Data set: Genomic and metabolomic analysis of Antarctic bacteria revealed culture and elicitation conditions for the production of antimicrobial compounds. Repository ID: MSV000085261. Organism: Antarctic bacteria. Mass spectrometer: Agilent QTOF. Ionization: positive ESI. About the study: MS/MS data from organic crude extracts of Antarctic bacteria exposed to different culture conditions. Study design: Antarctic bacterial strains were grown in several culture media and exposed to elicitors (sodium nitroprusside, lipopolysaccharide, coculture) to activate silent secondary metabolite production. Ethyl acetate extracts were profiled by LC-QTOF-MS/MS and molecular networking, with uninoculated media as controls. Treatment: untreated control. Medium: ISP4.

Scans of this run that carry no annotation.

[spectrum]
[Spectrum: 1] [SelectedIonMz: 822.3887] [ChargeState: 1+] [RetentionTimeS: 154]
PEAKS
mz 822.3929 intens 100
mz 243.2848 intens 4
mz 402.2001 intens 3
mz 592.2818 intens 2
mz 402.1849 intens 2
mz 123.1154 intens 2
mz 563.2704 intens 2
mz 817.4604 intens 1
mz 757.2200 intens 1
mz 748.3687 intens 1

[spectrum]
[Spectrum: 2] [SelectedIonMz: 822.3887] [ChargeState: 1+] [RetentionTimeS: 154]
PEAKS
mz 822.3894 intens 100
mz 663.3324 intens 7
mz 441.2889 intens 5
mz 521.2507 intens 4
mz 369.1713 intens 4
mz 789.4015 intens 4
mz 613.9828 intens 4
mz 402.2064 intens 3
mz 171.0991 intens 3
mz 563.2720 intens 2
mz 420.3029 intens 2
mz 260.1222 intens 2
mz 766.3318 intens 1
mz 607.3979 intens 1
mz 761.4410 intens 1

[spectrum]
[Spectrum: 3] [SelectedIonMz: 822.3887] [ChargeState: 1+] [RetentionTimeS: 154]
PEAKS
mz 822.3920 intens 100
mz 663.3207 intens 19
mz 402.1909 intens 14
mz 661.2985 intens 11
mz 563.2682 intens 9
mz 403.1881 intens 8
mz 260.1265 intens 8
mz 242.2815 intens 7
mz 266.1081 intens 6
mz 564.2707 intens 6
mz 545.2662 intens 5
mz 229.0998 intens 4
mz 634.2864 intens 4
mz 445.2777 intens 4
mz 563.2941 intens 4
mz 218.0693 intens 3
mz 664.3595 intens 3
mz 674.3298 intens 3

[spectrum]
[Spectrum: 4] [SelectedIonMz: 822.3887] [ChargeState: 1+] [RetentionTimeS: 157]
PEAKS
mz 822.3948 intens 100
mz 278.1323 intens 2
mz 619.2624 intens 2
mz 716.3808 intens 2
mz 793.9363 intens 1
mz 662.3707 intens 1
mz 400.1717 intens 1
mz 545.2621 intens 1
mz 818.9454 intens 1

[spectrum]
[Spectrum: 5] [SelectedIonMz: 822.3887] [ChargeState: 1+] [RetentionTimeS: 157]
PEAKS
mz 822.3898 intens 100
mz 384.1776 intens 3
mz 188.1107 intens 2
mz 145.1175 intens 2
mz 661.2950 intens 2
mz 432.1847 intens 2
mz 786.3262 intens 1
mz 348.7734 intens 1
mz 768.4026 intens 1
mz 762.4354 intens 1
mz 806.2255 intens 1
mz 597.0215 intens 1
mz 548.4339 intens 1

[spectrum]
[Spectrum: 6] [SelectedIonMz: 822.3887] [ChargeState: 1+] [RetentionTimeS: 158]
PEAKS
mz 822.3939 intens 100
mz 804.3821 intens 16
mz 717.3430 intens 8
mz 661.3405 intens 5
mz 285.1242 intens 5
mz 736.3544 intens 4
mz 805.3754 intens 3
mz 135.1159 intens 3
mz 796.3839 intens 3
mz 383.1574 intens 2
mz 343.2230 intens 2
mz 81.0313 intens 2
mz 662.3182 intens 2
mz 619.2488 intens 2
mz 152.0641 intens 2
mz 400.1712 intens 2
mz 113.0376 intens 2
mz 224.8722 intens 2

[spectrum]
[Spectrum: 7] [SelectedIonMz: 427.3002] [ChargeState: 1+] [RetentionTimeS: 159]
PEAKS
mz 427.3020 intens 100
mz 313.1511 intens 1
mz 392.2968 intens 1
mz 411.3018 intens 1

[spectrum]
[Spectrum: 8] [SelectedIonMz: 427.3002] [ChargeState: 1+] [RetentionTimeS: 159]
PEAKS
mz 427.3026 intens 100
mz 64.9755 intens 2
mz 129.0522 intens 2
mz 147.1151 intens 1
mz 424.6835 intens 1
mz 424.8402 intens 1
mz 374.8206 intens 1

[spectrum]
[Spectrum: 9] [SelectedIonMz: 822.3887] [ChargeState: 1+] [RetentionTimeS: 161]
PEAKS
mz 822.3973 intens 100
mz 238.1087 intens 12
mz 619.2429 intens 7
mz 425.2124 intens 4
mz 819.8176 intens 3
mz 819.9557 intens 2

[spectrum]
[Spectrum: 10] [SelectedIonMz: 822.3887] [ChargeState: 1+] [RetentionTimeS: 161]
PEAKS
mz 822.3878 intens 100
mz 435.3212 intens 5
mz 754.1803 intens 5
mz 87.0435 intens 5
mz 781.0420 intens 4
mz 241.9640 intens 4
mz 564.9622 intens 3
mz 818.0354 intens 3
mz 475.3347 intens 3
mz 355.4006 intens 3
mz 819.7875 intens 3

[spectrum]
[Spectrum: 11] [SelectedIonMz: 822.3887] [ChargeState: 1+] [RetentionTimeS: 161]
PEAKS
mz 822.3929 intens 100
mz 191.1055 intens 28
mz 563.2631 intens 20
mz 793.3635 intens 17
mz 89.0645 intens 17
mz 385.1785 intens 16
mz 337.9329 intens 14
mz 437.2325 intens 12
mz 794.3947 intens 11
mz 679.3609 intens 10
mz 162.1069 intens 10
mz 804.3705 intens 10
mz 645.3337 intens 10
mz 252.1290 intens 9
mz 156.0711 intens 9
mz 709.1994 intens 9
mz 268.1227 intens 9
mz 178.1266 intens 8

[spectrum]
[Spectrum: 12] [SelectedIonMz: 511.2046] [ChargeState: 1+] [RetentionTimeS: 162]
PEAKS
mz 511.2094 intens 100
mz 123.0778 intens 13
mz 151.0754 intens 9
mz 138.0867 intens 8
mz 494.3828 intens 8
mz 256.2312 intens 6
mz 109.0650 intens 5
mz 377.1939 intens 5
mz 477.3178 intens 5
mz 59.0461 intens 4
mz 495.3595 intens 4
mz 365.2418 intens 3
mz 419.3340 intens 3
mz 243.2240 intens 3
mz 108.0563 intens 3
mz 508.3727 intens 3
mz 282.1445 intens 2
mz 495.4162 intens 2

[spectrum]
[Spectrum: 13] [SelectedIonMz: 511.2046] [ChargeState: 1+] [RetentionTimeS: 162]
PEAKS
mz 511.2062 intens 100
mz 353.2244 intens 13
mz 88.0208 intens 13
mz 111.0020 intens 13
mz 253.1413 intens 11
mz 121.1021 intens 10
mz 233.1522 intens 8
mz 429.2511 intens 8
mz 279.1672 intens 7
mz 391.1614 intens 7
mz 373.1423 intens 6
mz 155.0271 intens 6
mz 68.0539 intens 6
mz 478.3999 intens 6
mz 257.0694 intens 5
mz 83.0878 intens 5
mz 151.0788 intens 4
mz 324.1866 intens 4

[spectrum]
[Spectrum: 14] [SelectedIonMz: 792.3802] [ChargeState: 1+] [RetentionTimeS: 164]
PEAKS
mz 792.3845 intens 100
mz 195.1079 intens 3
mz 503.2550 intens 1
mz 428.2029 intens 1
mz 492.0403 intens 1
mz 657.3776 intens 1

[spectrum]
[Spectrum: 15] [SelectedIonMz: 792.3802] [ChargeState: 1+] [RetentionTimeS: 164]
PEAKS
mz 792.3871 intens 100
mz 115.0866 intens 3
mz 603.3066 intens 2
mz 267.1125 intens 2
mz 485.2498 intens 1
mz 721.3184 intens 1
mz 603.3398 intens 1
mz 137.1322 intens 1

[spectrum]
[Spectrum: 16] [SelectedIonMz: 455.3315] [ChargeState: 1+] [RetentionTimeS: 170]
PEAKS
mz 455.3350 intens 100

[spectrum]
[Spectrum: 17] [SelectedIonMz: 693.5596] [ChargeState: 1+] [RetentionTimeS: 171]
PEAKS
mz 693.5633 intens 100
mz 87.0408 intens 2
mz 217.1938 intens 2
mz 417.2917 intens 2
mz 260.1622 intens 1
mz 477.3067 intens 1
mz 59.0604 intens 1
mz 246.2225 intens 1
mz 116.0834 intens 1
mz 174.1206 intens 1
mz 456.9031 intens 1
mz 166.0983 intens 1
mz 147.1112 intens 1
mz 111.1156 intens 1

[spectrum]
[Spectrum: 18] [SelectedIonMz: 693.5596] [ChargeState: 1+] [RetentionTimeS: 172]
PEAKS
mz 693.5635 intens 100
mz 461.3550 intens 2
mz 594.4221 intens 1
mz 558.2590 intens 1
mz 107.0853 intens 1

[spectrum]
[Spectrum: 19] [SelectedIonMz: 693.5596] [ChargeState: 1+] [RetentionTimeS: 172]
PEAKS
mz 693.5639 intens 100
mz 89.0597 intens 1
mz 404.3338 intens 1
mz 381.2814 intens 1

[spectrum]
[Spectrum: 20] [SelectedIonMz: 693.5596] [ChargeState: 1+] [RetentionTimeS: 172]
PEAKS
mz 693.5626 intens 100
mz 59.0507 intens 3
mz 215.1431 intens 2
mz 124.9378 intens 1
mz 163.0721 intens 1
mz 611.3348 intens 1
mz 191.1006 intens 1
mz 80.0236 intens 1
mz 503.3872 intens 1
mz 193.1180 intens 1
mz 493.3773 intens 1
mz 424.1920 intens 1
mz 506.0469 intens 1
mz 351.2739 intens 1
mz 311.2996 intens 1
mz 362.2651 intens 1
mz 64.9816 intens 1
mz 659.4603 intens 1

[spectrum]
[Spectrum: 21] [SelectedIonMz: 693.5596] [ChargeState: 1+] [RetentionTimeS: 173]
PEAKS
mz 693.5623 intens 100
mz 462.2774 intens 1
mz 575.3229 intens 1
mz 385.2481 intens 1
mz 123.1549 intens 1

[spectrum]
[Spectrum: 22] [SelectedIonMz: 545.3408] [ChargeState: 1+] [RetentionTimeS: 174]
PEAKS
mz 545.3427 intens 100
mz 479.2328 intens 5
mz 409.2714 intens 4
mz 505.2242 intens 3
mz 480.2446 intens 3
mz 202.0753 intens 2
mz 153.1304 intens 1
mz 489.7038 intens 1
mz 389.2215 intens 1
mz 542.2560 intens 1

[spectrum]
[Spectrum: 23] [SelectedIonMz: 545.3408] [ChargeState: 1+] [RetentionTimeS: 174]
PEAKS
mz 545.3391 intens 100
mz 389.2089 intens 13
mz 477.2601 intens 5
mz 488.3341 intens 4
mz 247.0136 intens 3
mz 335.2113 intens 3
mz 490.3892 intens 3
mz 145.0830 intens 3
mz 460.2943 intens 3
mz 378.2894 intens 3
mz 531.3927 intens 3
mz 301.2062 intens 3
mz 334.1981 intens 2
mz 281.2413 intens 2
mz 479.3300 intens 2
mz 324.1432 intens 2
mz 491.2507 intens 2
mz 479.2242 intens 2

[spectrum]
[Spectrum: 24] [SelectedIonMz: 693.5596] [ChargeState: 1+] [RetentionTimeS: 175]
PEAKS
mz 693.5627 intens 100
mz 117.0873 intens 2
mz 675.4459 intens 1
mz 690.2177 intens 1
mz 675.5616 intens 1

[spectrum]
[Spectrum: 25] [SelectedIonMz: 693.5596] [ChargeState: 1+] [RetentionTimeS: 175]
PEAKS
mz 693.5640 intens 100
mz 177.1075 intens 2
mz 391.2432 intens 2
mz 563.3271 intens 2
mz 194.9971 intens 1
mz 647.4428 intens 1
mz 267.1866 intens 1
mz 637.4172 intens 1
mz 689.2994 intens 1
mz 439.3433 intens 1
mz 385.1728 intens 1

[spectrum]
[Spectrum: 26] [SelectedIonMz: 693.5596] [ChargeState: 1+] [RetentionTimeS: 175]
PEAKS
mz 693.5618 intens 100
mz 71.0845 intens 7
mz 134.0876 intens 4
mz 631.3107 intens 4
mz 59.0457 intens 4
mz 209.1098 intens 4
mz 341.0219 intens 3
mz 346.2358 intens 2
mz 155.0274 intens 2
mz 279.1455 intens 2
mz 535.2776 intens 2
mz 547.4422 intens 2
mz 413.0064 intens 2
mz 129.1058 intens 1
mz 433.2516 intens 1
mz 547.3241 intens 1
mz 442.1744 intens 1
mz 443.3533 intens 1

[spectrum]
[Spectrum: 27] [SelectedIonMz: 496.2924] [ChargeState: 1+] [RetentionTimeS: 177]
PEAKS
mz 496.2952 intens 100
mz 251.1922 intens 5

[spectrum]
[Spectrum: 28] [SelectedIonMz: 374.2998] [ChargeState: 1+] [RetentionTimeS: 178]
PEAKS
mz 374.3003 intens 100
mz 64.9759 intens 15
mz 250.1800 intens 7
mz 372.2338 intens 4

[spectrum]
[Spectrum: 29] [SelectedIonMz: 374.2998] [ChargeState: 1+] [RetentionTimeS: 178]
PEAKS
mz 374.2974 intens 100
mz 374.0713 intens 15

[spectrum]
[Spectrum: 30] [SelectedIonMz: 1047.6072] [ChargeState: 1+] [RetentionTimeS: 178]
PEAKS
mz 1047.6115 intens 100
mz 497.2903 intens 20
mz 851.4989 intens 14
mz 132.0979 intens 6
mz 554.9138 intens 5
mz 983.7255 intens 5
mz 1044.2106 intens 4
mz 1002.2629 intens 4
mz 1041.3743 intens 2

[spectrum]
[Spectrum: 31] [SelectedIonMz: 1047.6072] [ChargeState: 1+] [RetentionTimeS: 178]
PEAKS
mz 1047.6099 intens 100
mz 829.3687 intens 46
mz 476.2744 intens 41
mz 585.3358 intens 31
mz 681.4709 intens 30
mz 538.2765 intens 27
mz 391.2086 intens 22
mz 800.6508 intens 18
mz 1006.5997 intens 18
mz 547.2272 intens 18
mz 1029.6251 intens 14
mz 923.5101 intens 14
mz 618.2714 intens 12
mz 959.7753 intens 12
mz 797.1541 intens 10
mz 897.4272 intens 9
mz 778.5408 intens 9
mz 817.7175 intens 8

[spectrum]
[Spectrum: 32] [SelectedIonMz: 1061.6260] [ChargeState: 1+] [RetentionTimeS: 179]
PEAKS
mz 1061.6278 intens 100
mz 1045.7444 intens 7
mz 792.7484 intens 4
mz 57.9572 intens 2
mz 386.3959 intens 1

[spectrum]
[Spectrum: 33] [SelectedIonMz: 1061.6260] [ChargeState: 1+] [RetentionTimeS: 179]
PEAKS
mz 1061.6316 intens 100
mz 797.4869 intens 7
mz 914.5794 intens 6
mz 390.2867 intens 5
mz 733.4429 intens 4
mz 675.7327 intens 2

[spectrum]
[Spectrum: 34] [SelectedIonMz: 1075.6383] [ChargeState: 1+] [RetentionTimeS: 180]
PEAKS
mz 1075.6477 intens 100

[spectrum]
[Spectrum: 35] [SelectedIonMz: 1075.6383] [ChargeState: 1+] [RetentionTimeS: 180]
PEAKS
mz 1075.6454 intens 100
mz 87.0437 intens 2
mz 928.5788 intens 1
mz 815.4810 intens 1
mz 457.2024 intens 1
mz 668.4401 intens 1
mz 929.5646 intens 1
mz 771.4528 intens 1
mz 882.5721 intens 1

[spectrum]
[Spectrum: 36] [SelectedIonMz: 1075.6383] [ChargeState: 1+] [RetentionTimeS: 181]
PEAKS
mz 1075.6482 intens 100
mz 287.8736 intens 1
mz 518.2513 intens 1
mz 652.1888 intens 1
mz 1056.4037 intens 1
mz 546.2416 intens 1
mz 885.3087 intens 1

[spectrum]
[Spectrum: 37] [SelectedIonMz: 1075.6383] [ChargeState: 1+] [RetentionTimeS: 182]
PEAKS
mz 1075.6472 intens 100
mz 728.4518 intens 2
mz 400.1521 intens 1
mz 934.6000 intens 1
mz 140.0638 intens 1
mz 745.4398 intens 1
mz 769.4896 intens 1
mz 646.2756 intens 1
mz 910.5483 intens 1
mz 1017.5901 intens 1
mz 929.5515 intens 1
mz 767.4656 intens 1
mz 457.1407 intens 1
mz 883.5688 intens 1
mz 1041.6113 intens 1
mz 517.3236 intens 1
mz 429.2060 intens 1
mz 560.2534 intens 1

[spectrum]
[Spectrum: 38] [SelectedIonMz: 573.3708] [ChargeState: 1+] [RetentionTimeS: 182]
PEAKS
mz 573.3744 intens 100
mz 516.4190 intens 1
mz 571.6954 intens 1
mz 443.3454 intens 1
mz 488.9468 intens 1
mz 555.3138 intens 1
mz 570.6071 intens 1

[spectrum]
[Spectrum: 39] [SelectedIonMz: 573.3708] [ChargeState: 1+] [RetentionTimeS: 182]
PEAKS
mz 573.3751 intens 100
mz 514.3793 intens 4
mz 475.3864 intens 3
mz 90.9716 intens 3
mz 151.0671 intens 2
mz 452.3448 intens 2
mz 435.2947 intens 2
mz 195.0643 intens 2
mz 545.3344 intens 2
mz 533.4060 intens 2
mz 226.9460 intens 1
mz 515.3982 intens 1
mz 439.3712 intens 1
mz 209.7764 intens 1
mz 326.2340 intens 1
mz 555.3869 intens 1
mz 439.1701 intens 1
mz 515.4260 intens 1

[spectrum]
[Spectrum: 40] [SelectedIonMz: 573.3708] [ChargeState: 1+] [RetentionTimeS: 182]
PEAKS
mz 234.0745 intens 100
mz 275.1282 intens 73
mz 93.0272 intens 60
mz 431.3439 intens 58
mz 498.3507 intens 51
mz 348.2576 intens 51
mz 289.1071 intens 50
mz 429.3419 intens 49
mz 329.1930 intens 45
mz 359.2864 intens 41
mz 345.2759 intens 38
mz 333.1697 intens 34
mz 276.2751 intens 31
mz 109.1024 intens 30
mz 539.4097 intens 27
mz 127.0329 intens 24
mz 313.2732 intens 20
mz 385.2960 intens 19

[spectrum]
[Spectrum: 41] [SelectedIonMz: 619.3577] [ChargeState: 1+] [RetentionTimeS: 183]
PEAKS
mz 619.3616 intens 100
mz 249.1054 intens 1
mz 501.2951 intens 1

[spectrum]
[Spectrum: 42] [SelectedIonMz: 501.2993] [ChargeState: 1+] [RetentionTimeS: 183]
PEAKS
mz 501.3033 intens 100
mz 206.1215 intens 1
mz 124.0804 intens 1
mz 297.0750 intens 1
mz 457.3246 intens 1
mz 191.1052 intens 1

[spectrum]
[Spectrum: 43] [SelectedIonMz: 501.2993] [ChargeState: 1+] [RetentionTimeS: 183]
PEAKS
mz 501.3029 intens 100
mz 190.1171 intens 2
mz 137.0535 intens 1
mz 333.2396 intens 1
mz 280.2623 intens 1
mz 485.2032 intens 1
mz 439.3775 intens 1
mz 186.8046 intens 1
mz 499.2767 intens 1

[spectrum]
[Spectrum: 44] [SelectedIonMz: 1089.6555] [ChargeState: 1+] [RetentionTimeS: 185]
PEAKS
mz 1089.6630 intens 100
mz 1068.4100 intens 1
mz 896.5688 intens 1

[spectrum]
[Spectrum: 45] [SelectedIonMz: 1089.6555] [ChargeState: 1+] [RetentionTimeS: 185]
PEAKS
mz 1089.6642 intens 100
mz 843.5190 intens 1
mz 183.0994 intens 1

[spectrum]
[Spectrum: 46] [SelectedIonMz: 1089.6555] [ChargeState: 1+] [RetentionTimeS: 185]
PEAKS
mz 1089.6626 intens 100
mz 942.6007 intens 1
mz 57.0331 intens 1
mz 896.5757 intens 1
mz 1071.6445 intens 1
mz 912.6011 intens 1
mz 924.5657 intens 1
mz 358.1273 intens 1
mz 897.5815 intens 1
mz 456.2152 intens 1
mz 214.0442 intens 1

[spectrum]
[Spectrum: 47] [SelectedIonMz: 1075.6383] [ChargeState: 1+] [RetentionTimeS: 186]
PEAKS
mz 1075.6301 intens 100
mz 523.3753 intens 44
mz 671.3928 intens 41
mz 252.1045 intens 38
mz 861.1234 intens 33
mz 875.0393 intens 20
mz 1009.9922 intens 18
mz 174.9377 intens 17
mz 639.4786 intens 16
mz 687.2772 intens 15
mz 191.0762 intens 14
mz 939.6116 intens 13
mz 1032.5784 intens 11
mz 1033.6119 intens 8
mz 670.1195 intens 3

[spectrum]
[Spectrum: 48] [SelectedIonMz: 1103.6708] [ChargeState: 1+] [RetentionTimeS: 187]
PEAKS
mz 1103.6779 intens 100

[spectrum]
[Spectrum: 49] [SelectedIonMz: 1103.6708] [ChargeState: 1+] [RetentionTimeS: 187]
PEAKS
mz 1103.6759 intens 100
mz 956.6058 intens 1

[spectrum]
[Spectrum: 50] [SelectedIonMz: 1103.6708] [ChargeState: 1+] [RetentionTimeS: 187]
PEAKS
mz 1103.6790 intens 100
mz 957.6042 intens 1
mz 807.3611 intens 1
mz 956.5952 intens 1
mz 358.1344 intens 1
mz 910.5956 intens 1
mz 214.0832 intens 1

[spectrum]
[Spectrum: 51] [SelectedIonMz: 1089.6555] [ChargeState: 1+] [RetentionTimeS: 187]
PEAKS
mz 1089.6533 intens 100
mz 1085.8933 intens 11
mz 441.1938 intens 11
mz 569.8954 intens 11
mz 312.1664 intens 8
mz 781.3781 intens 5
mz 793.3536 intens 5
mz 748.8898 intens 2
mz 1082.9556 intens 2

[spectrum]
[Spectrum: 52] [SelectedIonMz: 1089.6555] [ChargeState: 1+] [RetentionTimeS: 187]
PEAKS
mz 1089.6539 intens 100
mz 509.3093 intens 5
mz 1084.1846 intens 4
mz 756.4867 intens 4
mz 843.5336 intens 3
mz 990.5908 intens 3
mz 689.6624 intens 2
mz 1047.6545 intens 2
mz 1086.9757 intens 2
mz 844.9144 intens 1
mz 1087.4089 intens 1

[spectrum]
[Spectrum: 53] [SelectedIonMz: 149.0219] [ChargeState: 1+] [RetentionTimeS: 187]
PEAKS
mz 149.0251 intens 100
mz 81.0692 intens 32
mz 93.0711 intens 17

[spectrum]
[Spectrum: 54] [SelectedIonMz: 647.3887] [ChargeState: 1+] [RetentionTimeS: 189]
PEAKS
mz 647.3947 intens 100
mz 111.0463 intens 1
mz 87.0082 intens 1

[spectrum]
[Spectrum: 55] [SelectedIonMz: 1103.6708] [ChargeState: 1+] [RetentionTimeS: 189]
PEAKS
mz 1103.6732 intens 100
mz 811.5613 intens 2
mz 1098.8431 intens 1
mz 1097.8577 intens 1
mz 265.1827 intens 1
mz 1000.0948 intens 1
mz 1101.1337 intens 1
mz 619.2770 intens 1

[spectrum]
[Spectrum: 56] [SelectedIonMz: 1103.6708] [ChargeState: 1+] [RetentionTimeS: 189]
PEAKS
mz 1103.6770 intens 100
mz 1097.3401 intens 4
mz 686.4247 intens 3
mz 1088.1750 intens 1
mz 411.1971 intens 1
mz 923.0284 intens 1
mz 1099.4966 intens 1
mz 997.5818 intens 1
mz 543.2552 intens 1
mz 997.6469 intens 1
mz 650.4648 intens 1
mz 939.6213 intens 1
mz 539.1157 intens 1

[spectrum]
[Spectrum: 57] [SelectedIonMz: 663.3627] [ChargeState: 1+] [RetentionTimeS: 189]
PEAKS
mz 663.3671 intens 100
mz 76.0796 intens 3
mz 608.3823 intens 2
mz 377.1476 intens 1
mz 574.3207 intens 1
mz 411.0384 intens 1
mz 290.7787 intens 1
mz 437.3905 intens 1
mz 201.0899 intens 1

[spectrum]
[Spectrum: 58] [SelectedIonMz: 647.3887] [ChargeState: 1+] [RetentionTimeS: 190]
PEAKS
mz 647.3899 intens 100
mz 202.0278 intens 6
mz 591.3253 intens 3
mz 320.7711 intens 2
mz 645.7060 intens 2
mz 391.2042 intens 1

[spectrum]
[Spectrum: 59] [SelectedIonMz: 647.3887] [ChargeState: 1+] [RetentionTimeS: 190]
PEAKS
mz 647.3890 intens 100
mz 125.0964 intens 4
mz 391.1979 intens 4
mz 69.0359 intens 3
mz 618.3429 intens 2
mz 262.1674 intens 2
mz 282.1669 intens 1
mz 392.2124 intens 1
mz 133.0651 intens 1

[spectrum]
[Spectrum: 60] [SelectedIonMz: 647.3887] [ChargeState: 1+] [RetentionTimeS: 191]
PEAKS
mz 647.3903 intens 100
mz 249.1048 intens 20
mz 527.3285 intens 16
mz 451.3029 intens 13
mz 409.2225 intens 13
mz 391.1978 intens 11
mz 121.0262 intens 9
mz 243.1000 intens 8
mz 119.0470 intens 8
mz 531.3851 intens 8
mz 285.1045 intens 7
mz 138.1239 intens 7
mz 392.1471 intens 6
mz 472.3066 intens 5
mz 347.3131 intens 5
mz 105.0690 intens 5
mz 369.2517 intens 4
mz 73.0494 intens 4

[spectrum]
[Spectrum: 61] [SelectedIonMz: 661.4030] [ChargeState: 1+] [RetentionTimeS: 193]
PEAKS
mz 661.4025 intens 100
mz 607.3823 intens 63
mz 427.3551 intens 30
mz 609.3858 intens 19
mz 608.3981 intens 18
mz 557.3524 intens 18
mz 178.1164 intens 17
mz 551.3220 intens 14
mz 217.0246 intens 13
mz 495.2535 intens 11
mz 407.1890 intens 10
mz 369.1982 intens 10
mz 605.3806 intens 9
mz 607.3455 intens 9
mz 123.0427 intens 7
mz 241.2171 intens 6
mz 266.9608 intens 5
mz 329.3397 intens 3

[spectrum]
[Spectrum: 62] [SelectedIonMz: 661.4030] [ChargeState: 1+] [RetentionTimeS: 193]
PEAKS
mz 495.2570 intens 100
mz 439.1988 intens 89
mz 661.3970 intens 72
mz 607.4118 intens 60
mz 352.2438 intens 52
mz 303.1520 intens 52
mz 83.0865 intens 35
mz 496.2766 intens 31
mz 309.2774 intens 30
mz 440.1993 intens 24
mz 604.3951 intens 23
mz 253.2483 intens 22
mz 189.0214 intens 19
mz 307.1039 intens 18
mz 505.4165 intens 18
mz 279.1922 intens 15
mz 379.2918 intens 15
mz 129.9842 intens 13

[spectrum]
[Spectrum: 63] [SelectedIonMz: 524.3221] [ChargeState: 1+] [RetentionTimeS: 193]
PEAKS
mz 524.3253 intens 100
mz 470.3720 intens 13
mz 111.0096 intens 6
mz 371.2849 intens 5
mz 121.0639 intens 3
mz 83.0071 intens 2
mz 521.8166 intens 2
mz 156.0408 intens 1

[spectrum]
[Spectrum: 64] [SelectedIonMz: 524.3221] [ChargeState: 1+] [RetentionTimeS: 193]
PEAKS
mz 524.3281 intens 100
mz 107.0447 intens 11
mz 121.0619 intens 3
mz 465.1762 intens 3
mz 482.4006 intens 1
mz 522.3419 intens 1

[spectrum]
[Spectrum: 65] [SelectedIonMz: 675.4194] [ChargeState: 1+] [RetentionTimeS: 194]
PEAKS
mz 675.4244 intens 100

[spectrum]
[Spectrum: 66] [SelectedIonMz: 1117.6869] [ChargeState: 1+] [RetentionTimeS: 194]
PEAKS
mz 1117.6852 intens 100
mz 723.5784 intens 6
mz 827.5273 intens 3
mz 1111.1239 intens 1
mz 438.3069 intens 1

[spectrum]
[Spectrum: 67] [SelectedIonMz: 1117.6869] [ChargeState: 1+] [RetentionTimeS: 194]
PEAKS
mz 1117.6833 intens 100
mz 577.8898 intens 13
mz 1110.4152 intens 7
mz 1112.9977 intens 5
mz 1109.4200 intens 4
mz 1110.9222 intens 4
mz 641.2903 intens 4
mz 1114.4747 intens 3
mz 951.5640 intens 2
mz 1111.3257 intens 2
mz 1114.6202 intens 2
mz 1115.6757 intens 2

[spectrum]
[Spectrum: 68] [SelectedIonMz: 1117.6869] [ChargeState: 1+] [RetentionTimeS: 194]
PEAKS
mz 1117.6929 intens 100
mz 59.0471 intens 10
mz 782.4340 intens 8
mz 871.5462 intens 8
mz 604.2576 intens 7
mz 400.1629 intens 7
mz 970.6066 intens 6
mz 981.1689 intens 5
mz 521.2331 intens 5
mz 827.5378 intens 5
mz 535.2454 intens 4
mz 843.5791 intens 3
mz 713.9836 intens 3
mz 469.1725 intens 3
mz 485.1726 intens 3
mz 835.5139 intens 2
mz 1049.2794 intens 2
mz 924.6411 intens 1

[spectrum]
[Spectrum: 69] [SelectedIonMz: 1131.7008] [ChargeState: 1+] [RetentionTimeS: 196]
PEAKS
mz 1131.7034 intens 100
mz 1127.2675 intens 2
mz 1125.5490 intens 2
mz 1126.0479 intens 1
mz 1125.3058 intens 1
mz 1087.1367 intens 1

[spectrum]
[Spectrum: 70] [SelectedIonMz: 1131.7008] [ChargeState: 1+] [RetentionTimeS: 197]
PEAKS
mz 1131.7072 intens 100
mz 614.5618 intens 3
mz 685.4391 intens 3
mz 823.5631 intens 2
mz 706.4889 intens 1
mz 1100.7113 intens 1
mz 389.2968 intens 1

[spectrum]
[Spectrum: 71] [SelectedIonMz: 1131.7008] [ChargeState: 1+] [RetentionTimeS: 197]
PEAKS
mz 1131.7001 intens 100
mz 862.1822 intens 9
mz 571.8873 intens 8
mz 875.5366 intens 8
mz 175.1323 intens 7
mz 938.6083 intens 6
mz 193.1167 intens 5
mz 766.3670 intens 4
mz 519.9142 intens 4
mz 984.6370 intens 4
mz 945.7840 intens 4
mz 416.4012 intens 3
mz 872.5418 intens 3
mz 956.8755 intens 2
mz 617.1613 intens 2
mz 724.4899 intens 2
mz 472.1279 intens 2
mz 696.7163 intens 2

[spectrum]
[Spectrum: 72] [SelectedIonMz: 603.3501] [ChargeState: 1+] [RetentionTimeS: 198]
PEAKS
mz 603.3557 intens 100
mz 362.9239 intens 1
mz 599.8563 intens 1

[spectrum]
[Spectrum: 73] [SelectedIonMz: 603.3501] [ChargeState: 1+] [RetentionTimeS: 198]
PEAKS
mz 603.3528 intens 100
mz 543.4275 intens 1
mz 589.8708 intens 1

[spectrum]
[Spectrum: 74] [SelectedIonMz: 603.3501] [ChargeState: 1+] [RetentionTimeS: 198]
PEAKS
mz 603.3519 intens 100
mz 189.0312 intens 12
mz 235.0537 intens 9
mz 57.0695 intens 7
mz 171.1042 intens 6
mz 331.6696 intens 6
mz 438.3155 intens 6
mz 156.1082 intens 6
mz 429.3273 intens 5
mz 601.6347 intens 3
mz 546.4749 intens 2
mz 209.1200 intens 1
mz 600.2872 intens 1
